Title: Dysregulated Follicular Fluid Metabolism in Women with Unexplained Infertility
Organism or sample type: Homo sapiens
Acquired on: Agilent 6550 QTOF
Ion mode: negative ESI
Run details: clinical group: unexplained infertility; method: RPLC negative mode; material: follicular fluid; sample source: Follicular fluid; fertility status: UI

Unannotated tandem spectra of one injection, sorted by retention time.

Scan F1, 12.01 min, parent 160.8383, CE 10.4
**Top, > 60 %** 160.8393
**Mid, 5–25 %** 119.0117, 118.0269, 116.9261

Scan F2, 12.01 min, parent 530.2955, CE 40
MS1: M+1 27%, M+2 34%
**Top, > 60 %** 255.2274
**Mid, 5–25 %** 256.2320, 224.0634, 168.0381

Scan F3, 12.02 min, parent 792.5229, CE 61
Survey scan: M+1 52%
**Top, > 60 %** 281.2431, 279.2281, 255.2282
**High, 25–60 %** 280.2311, 168.0395
**Mid, 5–25 %** 282.2470, 256.2319, 224.0645
**Low, ≤ 5 %** 169.0381, 168.0089

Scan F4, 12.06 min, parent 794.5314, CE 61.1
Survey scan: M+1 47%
**Top, > 60 %** 281.2444, 168.0398
**High, 25–60 %** 279.2297, 255.2281
**Mid, 5–25 %** 282.2469, 280.2316, 256.2304
**Low, ≤ 5 %** 486.9684, 422.9793, 283.2604, 224.0433, 204.9879

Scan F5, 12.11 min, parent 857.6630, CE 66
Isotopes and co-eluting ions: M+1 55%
**Top, > 60 %** 168.0395
**Mid, 5–25 %** 283.2594, 281.2452, 279.2274, 169.0446
**Low, ≤ 5 %** 241.0097

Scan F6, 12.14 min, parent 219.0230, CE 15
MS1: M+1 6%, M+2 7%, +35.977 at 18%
**Top, > 60 %** 219.0251, 185.8712, 184.8737, 177.8398, 141.8656
**High, 25–60 %** 192.9867, 168.8667, 154.9901, 149.8934, 131.0116
**Mid, 5–25 %** 200.9865, 193.0824, 186.8688, 184.8418, 181.0081, 179.8346, 178.9880, 175.8949, 173.0267, 171.9881, 161.0011, 154.9220, 148.8990, 145.0258, 132.9879, 128.9910, 116.9840, 103.9087

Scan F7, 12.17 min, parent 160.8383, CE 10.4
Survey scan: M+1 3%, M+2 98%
**Top, > 60 %** 160.8375
**High, 25–60 %** 120.0165
**Mid, 5–25 %** 135.0198, 127.8708, 121.0610

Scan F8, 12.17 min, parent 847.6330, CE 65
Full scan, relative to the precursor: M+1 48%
**Top, > 60 %** 168.0395
**Mid, 5–25 %** 169.0436

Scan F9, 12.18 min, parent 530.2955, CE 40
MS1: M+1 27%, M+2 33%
**Top, > 60 %** 255.2289
**Mid, 5–25 %** 256.2313, 224.0635
**Low, ≤ 5 %** 168.0383

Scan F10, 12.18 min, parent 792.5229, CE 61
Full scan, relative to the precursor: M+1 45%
**Top, > 60 %** 279.2281
**High, 25–60 %** 281.2433, 255.2290, 168.0392
**Mid, 5–25 %** 282.2462, 280.2321, 256.2302, 224.0655
**Low, ≤ 5 %** 295.0701, 281.1992, 225.0687

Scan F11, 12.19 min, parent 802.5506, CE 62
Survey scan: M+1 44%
**Top, > 60 %** 279.2281, 255.2285
**High, 25–60 %** 281.2444, 280.2313
**Mid, 5–25 %** 282.2501, 281.2139, 256.2328, 224.0650, 168.0390
**Low, ≤ 5 %** 577.9667, 338.9779, 216.9853, 195.0050, 169.0423, 142.9790

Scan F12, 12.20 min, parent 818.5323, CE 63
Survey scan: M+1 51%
**Top, > 60 %** 279.2282, 168.0392
**High, 25–60 %** 283.2590, 281.2443
**Mid, 5–25 %** 307.2590, 305.2438, 303.2268, 284.2630, 280.2318, 255.2280, 224.0663
**Low, ≤ 5 %** 306.2469, 282.2464, 152.9934

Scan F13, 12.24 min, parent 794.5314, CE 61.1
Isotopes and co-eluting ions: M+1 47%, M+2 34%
**Top, > 60 %** 281.2436, 255.2286
**High, 25–60 %** 279.2284, 168.0393
**Mid, 5–25 %** 282.2477, 281.1992, 280.2299, 256.2313, 224.0665
**Low, ≤ 5 %** 308.9907, 283.2519, 257.2364, 242.9768, 225.0623, 202.9803, 177.0280, 169.0424

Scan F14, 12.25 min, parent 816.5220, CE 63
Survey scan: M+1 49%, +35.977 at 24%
**Top, > 60 %** 279.2281, 255.2277, 168.0392
**High, 25–60 %** 305.2442, 303.2274, 281.2443
**Mid, 5–25 %** 597.9689, 307.2548, 306.2486, 304.2292, 283.2591, 280.2287, 259.2403, 256.2313, 224.0640, 169.0457
**Low, ≤ 5 %** 716.9383, 486.9691, 462.9697, 455.9851, 444.9624, 427.9772, 366.8906, 282.9940, 255.1895, 228.9845, 192.9819, 130.8683

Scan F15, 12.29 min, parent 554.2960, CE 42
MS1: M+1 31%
**Top, > 60 %** 281.2429, 279.2280
**High, 25–60 %** 283.2595, 280.2332, 224.0660
**Mid, 5–25 %** 376.9805, 282.2474, 242.0748, 180.9819, 168.0396, 152.9933
**Low, ≤ 5 %** 436.9690, 414.9958, 390.9810, 388.9927, 370.9837, 366.9756, 358.9742, 352.9843, 314.9776, 312.9879, 308.9932, 300.9844, 286.9863, 282.2162, 281.1875, 261.0098, 244.9796

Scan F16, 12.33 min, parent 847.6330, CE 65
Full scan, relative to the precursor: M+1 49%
**Top, > 60 %** 168.0399
**Mid, 5–25 %** 169.0406

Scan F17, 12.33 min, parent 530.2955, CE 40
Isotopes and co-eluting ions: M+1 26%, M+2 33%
**Top, > 60 %** 255.2290
**Mid, 5–25 %** 256.2320, 224.0654
**Low, ≤ 5 %** 168.0385, 152.9920

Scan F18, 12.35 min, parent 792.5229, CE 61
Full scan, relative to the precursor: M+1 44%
**Top, > 60 %** 279.2280, 255.2289
**High, 25–60 %** 281.2431
**Mid, 5–25 %** 282.2473, 280.2296, 256.2311, 224.0630, 168.0398

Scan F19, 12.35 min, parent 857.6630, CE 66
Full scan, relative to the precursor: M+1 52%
**Top, > 60 %** 168.0396
**Mid, 5–25 %** 279.2272
**Low, ≤ 5 %** 283.2575, 241.0103, 169.0427

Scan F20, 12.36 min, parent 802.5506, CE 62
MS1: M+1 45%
**Top, > 60 %** 281.2432, 279.2288
**High, 25–60 %** 255.2275
**Mid, 5–25 %** 282.2498, 281.2087, 280.2319, 256.2305, 224.0634, 168.0339
**Low, ≤ 5 %** 280.1898, 102.9496

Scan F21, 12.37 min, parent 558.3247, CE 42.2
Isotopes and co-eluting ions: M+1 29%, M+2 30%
**Top, > 60 %** 283.2594
**Mid, 5–25 %** 284.2621, 281.2440, 224.0649, 168.0380
**Low, ≤ 5 %** 412.9796, 152.9916

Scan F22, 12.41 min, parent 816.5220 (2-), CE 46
**Top, > 60 %** 303.2282, 279.2280, 255.2289
**High, 25–60 %** 305.2433, 304.2306, 168.0394
**Mid, 5–25 %** 769.6166, 480.3057, 306.2476, 281.2417, 280.2298, 259.2372, 256.2256, 224.0649
**Low, ≤ 5 %** 767.5950, 481.3115, 277.2132, 237.2144, 216.9758, 168.9834, 115.5074

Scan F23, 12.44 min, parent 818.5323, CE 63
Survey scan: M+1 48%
**Top, > 60 %** 279.2283, 168.0397
**High, 25–60 %** 305.2429, 283.2582
**Mid, 5–25 %** 307.2551, 282.2468, 281.2417, 280.2307, 256.2306, 255.2294, 224.0636
**Low, ≤ 5 %** 324.9858, 309.2762, 306.2462, 303.2279, 284.2652, 169.0424

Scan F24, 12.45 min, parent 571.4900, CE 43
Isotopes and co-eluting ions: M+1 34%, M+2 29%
**Top, > 60 %** 278.9776
**High, 25–60 %** 454.9861, 432.9677, 431.9934, 424.9729, 415.9619, 407.9775, 402.9792, 384.9880, 374.9917, 370.9807, 349.2570, 325.1187, 314.9868, 313.9597, 304.1994, 292.9976, 287.9717, 284.9997, 252.9882, 228.9847, 218.9964, 197.0025, 168.9876, 161.0400, 136.9965, 131.9940, 116.9854

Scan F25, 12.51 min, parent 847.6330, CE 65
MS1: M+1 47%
**Top, > 60 %** 168.0397
**Low, ≤ 5 %** 169.0424

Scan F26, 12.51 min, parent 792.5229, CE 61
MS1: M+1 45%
**Top, > 60 %** 279.2283, 255.2276
**High, 25–60 %** 281.2440
**Mid, 5–25 %** 282.2473, 280.2321, 256.2326, 224.0642, 168.0397
**Low, ≤ 5 %** 152.9925

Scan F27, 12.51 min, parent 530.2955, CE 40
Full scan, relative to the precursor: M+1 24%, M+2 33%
**Top, > 60 %** 255.2283
**Mid, 5–25 %** 256.2311, 224.0646, 168.0377

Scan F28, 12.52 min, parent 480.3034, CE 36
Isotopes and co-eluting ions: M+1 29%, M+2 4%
**Top, > 60 %** 255.2286
**Mid, 5–25 %** 256.2322, 224.0645, 168.0395
**Low, ≤ 5 %** 402.9728, 400.9625, 283.2530, 152.9908

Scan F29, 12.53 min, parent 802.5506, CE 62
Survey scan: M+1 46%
**Top, > 60 %** 279.2283, 255.2295
**High, 25–60 %** 281.2429, 168.0391
**Mid, 5–25 %** 304.2318, 282.2476, 280.2325, 256.2308, 248.9899, 224.0651
**Low, ≤ 5 %** 536.9506, 476.9693, 440.9707, 405.9754, 305.2402, 284.2563, 257.2375

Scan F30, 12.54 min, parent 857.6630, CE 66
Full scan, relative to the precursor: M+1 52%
**Top, > 60 %** 168.0397
**Mid, 5–25 %** 102.9536
**Low, ≤ 5 %** 283.2589, 279.2284, 169.0412, 168.0099

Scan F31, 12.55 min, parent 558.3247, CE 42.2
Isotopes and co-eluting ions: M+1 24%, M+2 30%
**Top, > 60 %** 283.2593
**Mid, 5–25 %** 284.2630, 282.2472, 281.2441, 224.0648
**Low, ≤ 5 %** 369.9934, 338.9821, 326.9792, 294.9787, 242.0745, 225.0661, 168.0408

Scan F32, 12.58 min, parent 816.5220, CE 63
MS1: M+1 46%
**Top, > 60 %** 279.2275, 255.2272
**High, 25–60 %** 305.2426, 303.2269, 281.2428, 168.0391
**Mid, 5–25 %** 306.2425, 304.2299, 283.2625, 282.2507, 280.2305, 259.2395, 256.2326, 255.1947, 224.0651, 152.9899
**Low, ≤ 5 %** 449.9669, 446.9836, 346.9403, 332.0037, 307.2570, 303.1807, 260.2441, 234.1305, 230.9655, 203.1051, 183.1366, 130.9884

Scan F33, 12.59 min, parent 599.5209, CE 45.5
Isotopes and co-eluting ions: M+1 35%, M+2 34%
**Top, > 60 %** 460.9840, 376.9740, 365.9869, 328.9819, 174.9930
**High, 25–60 %** 580.9954, 500.9824, 486.9528, 455.9967, 436.9902, 428.9803, 416.9732, 408.9821, 377.9418, 362.9980, 354.0143, 253.9785, 248.9665, 231.9720, 179.8368, 168.0335, 162.9900, 152.9905, 146.9836, 145.0229, 145.0073, 128.8972, 104.9504

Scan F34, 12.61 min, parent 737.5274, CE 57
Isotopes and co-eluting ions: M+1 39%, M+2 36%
**Top, > 60 %** 168.0390

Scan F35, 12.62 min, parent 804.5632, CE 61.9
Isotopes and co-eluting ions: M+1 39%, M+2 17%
**Top, > 60 %** 281.2426
**High, 25–60 %** 255.2275
**Mid, 5–25 %** 474.9721, 396.9872, 282.2466, 280.2346, 279.2290, 269.2436, 256.2301, 224.0639, 168.0386, 102.9559
**Low, ≤ 5 %** 488.9741, 486.9703, 448.2819, 436.9772, 375.9877, 348.9650, 316.9797, 283.2464, 262.9893, 255.1937, 228.9851

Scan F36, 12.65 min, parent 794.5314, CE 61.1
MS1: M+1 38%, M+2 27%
**Top, > 60 %** 281.2433, 279.2273, 255.2283
**High, 25–60 %** 168.0384
**Mid, 5–25 %** 283.2567, 282.2482, 280.2318, 256.2314
**Low, ≤ 5 %** 585.0121, 485.9700, 466.9878, 305.2462, 257.2321, 224.0627

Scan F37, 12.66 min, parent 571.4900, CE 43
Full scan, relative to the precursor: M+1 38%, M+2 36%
**Top, > 60 %** 445.9775, 443.9581, 397.9863, 391.9547, 384.9760, 383.0031, 376.0076, 366.9796, 365.0163, 359.9709, 339.0003, 337.9653, 333.9302, 305.9954, 304.9845, 297.2724, 256.9638, 197.0027, 196.9785, 168.9877, 153.0984, 145.0020, 137.0012
**High, 25–60 %** 403.9946, 332.9625, 314.9830, 166.9924, 130.9914

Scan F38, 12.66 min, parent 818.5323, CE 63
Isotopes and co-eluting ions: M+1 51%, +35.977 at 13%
**Top, > 60 %** 279.2286, 168.0396
**High, 25–60 %** 305.2424, 283.2596, 281.2440, 255.2270
**Mid, 5–25 %** 307.2596, 306.2483, 303.2272, 284.2600, 282.2481, 280.2306, 256.2298, 224.0659, 152.9924

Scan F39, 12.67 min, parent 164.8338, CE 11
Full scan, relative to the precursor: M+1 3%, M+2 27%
**Top, > 60 %** 164.8323
**High, 25–60 %** 122.9306, 116.9923
**Mid, 5–25 %** 136.9935, 131.8625, 121.0090, 120.9162, 115.0008
**Low, ≤ 5 %** 120.0375

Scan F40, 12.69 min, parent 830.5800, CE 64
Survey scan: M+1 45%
**Top, > 60 %** 279.2280, 168.0396
**High, 25–60 %** 283.2567, 281.2429
**Mid, 5–25 %** 329.9895, 308.2617, 306.2442, 305.2420, 284.2603, 282.2401, 280.2312, 269.2422, 256.2289, 255.2222, 224.0642
**Low, ≤ 5 %** 542.0140, 510.9956, 476.9788, 450.9773, 415.9752, 308.2321, 303.2309, 296.9864, 279.1851, 244.9975, 214.9900, 170.9836, 160.8370

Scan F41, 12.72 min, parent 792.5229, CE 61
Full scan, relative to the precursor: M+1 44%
**Top, > 60 %** 279.2277, 255.2286
**High, 25–60 %** 281.2426
**Mid, 5–25 %** 282.2483, 280.2309, 256.2302, 168.0395
**Low, ≤ 5 %** 224.0663

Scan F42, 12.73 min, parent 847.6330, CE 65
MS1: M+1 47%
**Top, > 60 %** 168.0393
**Mid, 5–25 %** 169.0424
**Low, ≤ 5 %** 306.2471, 279.2278

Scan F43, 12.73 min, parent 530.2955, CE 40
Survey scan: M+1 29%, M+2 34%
**Top, > 60 %** 255.2279
**Mid, 5–25 %** 256.2310, 224.0641
**Low, ≤ 5 %** 152.9906

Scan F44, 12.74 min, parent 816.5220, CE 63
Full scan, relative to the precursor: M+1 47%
**Top, > 60 %** 279.2271, 255.2281
**High, 25–60 %** 305.2434, 303.2278, 281.2429, 168.0387
**Mid, 5–25 %** 307.2567, 306.2470, 304.2312, 283.2580, 282.2462, 280.2324, 256.2314, 224.0657
**Low, ≤ 5 %** 462.9598, 205.1898, 169.0437, 152.9933, 130.9930

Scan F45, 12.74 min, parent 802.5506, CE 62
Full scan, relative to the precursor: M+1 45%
**Top, > 60 %** 279.2271, 255.2285
**High, 25–60 %** 281.2429, 168.0390
**Mid, 5–25 %** 282.2488, 280.2325, 256.2326, 224.0649
**Low, ≤ 5 %** 503.9569, 466.9993, 466.3223, 306.2505, 303.2278, 274.0334, 266.9820, 205.1499

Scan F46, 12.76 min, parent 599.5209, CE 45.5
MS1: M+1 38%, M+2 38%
**Top, > 60 %** 445.9777, 376.9773, 364.9763, 302.9866, 290.9984, 266.9714, 242.9649, 102.9548
**High, 25–60 %** 492.9550, 476.9556, 462.9756, 452.9711, 451.9761, 374.9556, 363.0378, 356.9919, 332.9707, 326.9229, 306.9763, 302.8841, 286.9859, 283.0094, 248.9904, 234.0033, 221.1134, 184.8471, 142.9910, 108.9884

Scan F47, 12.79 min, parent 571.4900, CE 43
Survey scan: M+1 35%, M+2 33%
**Top, > 60 %** 488.9677, 454.9646, 376.9802, 374.9797, 370.9922, 362.9861, 328.9818, 272.9826, 242.9804, 230.9446, 226.9922, 212.9910, 129.0149
**High, 25–60 %** 468.9867, 451.9712, 425.9628, 412.9839, 404.9765, 380.9911, 375.9607, 375.0033, 364.9693, 338.9799, 331.0013, 254.9561, 232.9805, 158.8397, 129.8665

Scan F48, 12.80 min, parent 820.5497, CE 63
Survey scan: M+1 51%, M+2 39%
**Top, > 60 %** 279.2286, 168.0392
**High, 25–60 %** 283.2590, 281.2436
**Mid, 5–25 %** 307.2582, 305.2432, 284.2650, 282.2456, 280.2292, 255.2254, 224.0650, 169.0422
**Low, ≤ 5 %** 355.9664, 284.2466

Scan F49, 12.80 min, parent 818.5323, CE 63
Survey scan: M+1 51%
**Top, > 60 %** 279.2280
**High, 25–60 %** 305.2435, 283.2592, 281.2425, 168.0395
**Mid, 5–25 %** 307.2596, 303.2289, 283.2330, 280.2313, 256.2333, 255.2284, 224.0647
**Low, ≤ 5 %** 306.2460, 152.9944

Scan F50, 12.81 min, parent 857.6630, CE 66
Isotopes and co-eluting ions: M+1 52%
**Top, > 60 %** 168.0391
**Mid, 5–25 %** 281.2438, 279.2262, 169.0409, 102.9537
**Low, ≤ 5 %** 797.6411, 282.2405, 280.2274

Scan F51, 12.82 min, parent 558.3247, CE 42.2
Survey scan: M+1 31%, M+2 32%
**Top, > 60 %** 283.2592
**Mid, 5–25 %** 284.2645, 283.2046, 282.2466, 281.2407, 224.0647, 152.9925
**Low, ≤ 5 %** 458.9802, 438.9705, 394.9481, 388.9943, 326.9826, 242.0752, 168.0383
